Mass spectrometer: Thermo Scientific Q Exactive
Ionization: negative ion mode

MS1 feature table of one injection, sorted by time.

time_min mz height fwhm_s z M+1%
2.45 177.996 5.9e4 9 - -
2.45 194.855 4.5e4 18 - -
2.46 539.503 1.8e5 5 1 46
2.46 256.104 1.3e5 4 - -
2.46 134.894 1.1e5 28 - -
2.46 968.222 7.6e4 6 1 80
2.46 371.077 7.4e4 5 - -
2.46 267.232 5.2e4 6 - -
2.46 277.217 4.4e4 6 - -
2.47 315.254 4.6e5 5 1 18
2.47 351.220 3.1e5 5 1 15
2.47 511.472 2.0e5 4 1 38
2.47 339.927 1.0e5 14 - -
2.47 111.008 5.1e4 15 - -
2.47 393.241 4.8e4 6 - -
2.47 915.597 4.4e4 6 1 75
2.47 187.097 4.4e4 6 - -
2.47 221.986 4.3e4 5 - -
2.48 447.134 4.7e5 5 1 22
2.48 182.046 2.3e5 10 - -
2.48 253.217 2.1e5 6 1 18
2.48 894.204 9.5e4 6 1 70
2.48 431.139 9.1e4 7 1 27
2.48 773.587 8.9e4 6 1 59
2.48 209.129 6.1e4 7 - -
2.48 357.937 5.1e4 14 - -
2.49 820.186 9.7e4 6 1 62
2.49 501.431 6.1e4 6 1 38
2.49 188.111 4.9e4 5 - -
2.49 671.546 4.8e4 9 - -
2.49 136.863 4.7e4 18 - -
2.50 241.217 4.3e5 5 1 17
2.50 746.167 8.9e4 6 1 62
2.50 254.030 8.2e4 4 - -
2.50 236.078 8.1e4 5 - -
2.50 711.288 5.3e4 6 1 53
2.50 571.457 4.5e4 8 - -
2.50 155.082 4.5e4 81 - -
2.50 743.192 4.4e4 5 - -
2.51 299.201 3.3e5 6 1 20
2.51 473.399 2.8e5 8 - -
2.51 599.488 2.8e5 8 - -
2.51 697.291 1.6e5 7 - -
2.51 163.040 6.3e4 5 - -
2.52 621.473 8.7e4 8 1 42
2.52 224.803 7.0e4 22 - -
2.52 519.347 5.9e4 7 - -
2.52 460.329 5.9e4 7 - -
2.52 669.530 5.4e4 8 1 50
2.53 251.013 1.7e5 7 1 11
2.54 297.243 3.3e5 5 1 17
2.54 655.551 1.8e5 9 1 49
2.54 149.024 1.3e5 6 - -
2.54 221.154 1.3e5 7 - -
2.54 213.186 1.3e5 6 - -
2.54 600.492 1.1e5 8 1 24
2.54 474.403 1.0e5 6 - -
2.54 729.588 5.9e4 8 1 45
2.54 822.164 5.1e4 8 1 56
2.55 356.171 3.4e5 5 1 21
2.55 445.084 1.9e5 12 1 24
2.55 236.105 1.8e5 5 - -
2.55 459.326 1.5e5 6 - -
2.55 701.556 9.6e4 7 1 50
2.55 698.284 9.6e4 7 - -
2.55 674.128 8.2e4 7 - -
2.55 672.148 7.7e4 7 1 60
2.55 598.129 7.1e4 6 - -
2.55 585.328 6.6e4 6 1 39
2.55 748.147 6.0e4 8 1 58
2.55 220.147 5.1e4 7 - -
2.55 163.061 4.5e4 7 - -
2.56 233.154 4.1e5 7 1 19
2.56 253.123 7.2e4 6 - -
2.56 595.541 6.4e4 6 1 58
2.56 390.239 6.0e4 6 - -
2.57 132.045 7.6e4 33 - -
2.57 207.165 7.5e4 2 - -
2.57 221.082 6.1e4 5 - -
2.57 537.147 5.6e4 5 - -
2.57 655.421 4.3e4 7 - -
2.58 431.086 2.8e5 7 1 20
2.58 443.247 2.3e5 8 1 21
2.58 188.951 6.5e4 5 - -
2.58 750.126 6.0e4 6 1 56
2.59 250.145 1.6e5 8 1 14
2.59 291.196 1.4e5 6 - -
2.59 164.972 1.1e5 5 - -
2.59 124.984 7.5e4 15 - -
2.60 269.212 2.5e5 5 1 22
2.60 387.061 4.3e4 7 - -
2.61 505.175 4.6e4 7 - -
2.61 190.948 4.5e4 5 - -
2.62 357.068 1.7e5 8 - -
2.62 185.154 1.5e5 7 - -
2.62 537.201 8.1e4 5 - -
2.62 507.084 7.5e4 9 - -
2.62 305.023 7.5e4 9 - -
2.62 120.045 7.1e4 6 - -
2.62 676.107 6.5e4 4 1 70
2.62 200.119 6.0e4 98 - -
2.62 301.119 5.4e4 4 - -
2.62 95.010 4.8e4 23 - -
2.62 295.085 4.4e4 7 - -
2.62 183.037 4.4e4 14 - -
2.63 74.990 3.7e5 3 - -
2.63 138.019 3.3e5 15 1 6
2.63 473.384 2.4e5 6 1 29
2.63 283.079 2.2e5 6 - -
2.63 223.134 2.1e5 3 - -
2.63 401.087 1.6e5 5 - -
2.63 396.348 1.5e5 5 - -
2.63 164.035 1.4e5 6 - -
2.63 501.415 1.4e5 7 1 27
2.63 376.074 1.3e5 3 - -
2.63 450.092 1.2e5 4 - -
2.63 600.109 1.0e5 5 - -
2.63 526.090 8.8e4 4 - -
2.63 106.041 5.5e4 63 - -
2.63 138.953 4.7e4 22 - -
2.63 168.030 4.4e4 8 - -
2.64 150.009 1.8e5 8 - -
2.64 92.021 1.7e5 3 - -
2.64 242.176 1.3e5 8 - -
2.64 167.836 1.1e5 7 - -
2.64 436.040 1.1e5 2 - -
2.64 247.170 8.4e4 6 - -
2.64 136.991 7.5e4 8 - -
2.64 524.111 6.6e4 8 - -
2.64 349.055 6.1e4 3 - -
2.64 227.004 5.6e4 10 - -
2.64 339.326 5.5e4 3 - -
2.64 369.051 5.4e4 3 - -
2.64 359.083 4.8e4 2 - -
2.64 156.005 4.6e4 76 - -
2.64 242.038 4.6e4 5 - -
2.65 387.097 4.4e5 9 1 15
2.65 225.062 3.6e5 13 - -
2.65 225.007 2.9e5 9 - -
2.65 93.001 2.4e5 4 - -
2.65 132.868 2.2e5 26 - -
2.65 521.082 1.9e5 5 1 27
2.65 221.104 1.3e5 91 - -
2.65 357.013 1.3e5 5 - -
2.65 267.054 1.3e5 5 - -
2.65 91.957 1.3e5 4 - -
2.65 431.031 1.2e5 5 - -
2.65 299.259 8.9e4 6 - -
2.65 142.051 8.9e4 3 - -
2.65 416.022 8.8e4 4 - -
2.65 421.333 8.2e4 5 - -
2.65 316.057 7.2e4 4 - -
2.65 282.106 6.9e4 5 - -
2.65 687.130 6.8e4 2 - -
2.65 505.051 6.1e4 3 - -
2.65 671.385 5.8e4 2 - -
2.65 239.165 5.7e4 3 - -
2.65 327.094 5.2e4 5 - -
2.65 373.276 5.2e4 6 - -
2.65 239.023 5.1e4 9 - -
2.65 226.061 4.9e4 12 - -
2.65 100.933 4.7e4 4 - -
2.65 523.061 4.4e4 6 - -
2.66 281.106 4.9e5 6 - -
2.66 311.295 4.3e5 7 1 26
2.66 179.035 4.1e5 5 - -
2.66 418.055 3.5e5 3 - -
2.66 241.039 3.2e5 7 - -
2.66 267.090 2.9e5 15 - -
2.66 389.076 2.7e5 6 1 29
2.66 498.273 2.5e5 4 - -
2.66 211.134 2.1e5 5 - -
2.66 317.072 1.9e5 6 - -
2.66 167.020 1.4e5 5 - -
2.66 463.095 1.4e5 3 - -
2.66 237.044 1.3e5 6 - -
2.66 226.007 8.6e4 2 - -
2.66 467.243 7.2e4 2 - -
2.66 377.039 7.1e4 6 - -
2.66 75.962 7.0e4 3 - -
2.66 118.004 6.9e4 40 - -
2.66 417.197 6.7e4 5 - -
2.66 235.181 6.4e4 16 - -
2.66 581.049 6.1e4 5 - -
2.67 76.970 3.9e5 21 - -
2.67 253.075 3.3e5 8 - -
2.67 135.012 2.2e5 6 - -
2.67 87.045 2.1e5 36 - -
2.67 92.021 1.4e5 2 - -
2.67 352.213 1.0e5 3 - -
2.67 362.186 7.7e4 3 - -
2.67 122.975 7.1e4 5 - -
2.68 521.170 4.5e5 6 - -
2.68 404.301 2.7e5 7 - -
2.68 539.251 2.6e5 9 - -
2.68 524.144 2.0e5 7 - -
2.68 389.094 1.9e5 3 - -
2.68 457.225 1.4e5 6 - -
2.68 156.001 1.3e5 25 - -
2.68 368.215 1.2e5 6 - -
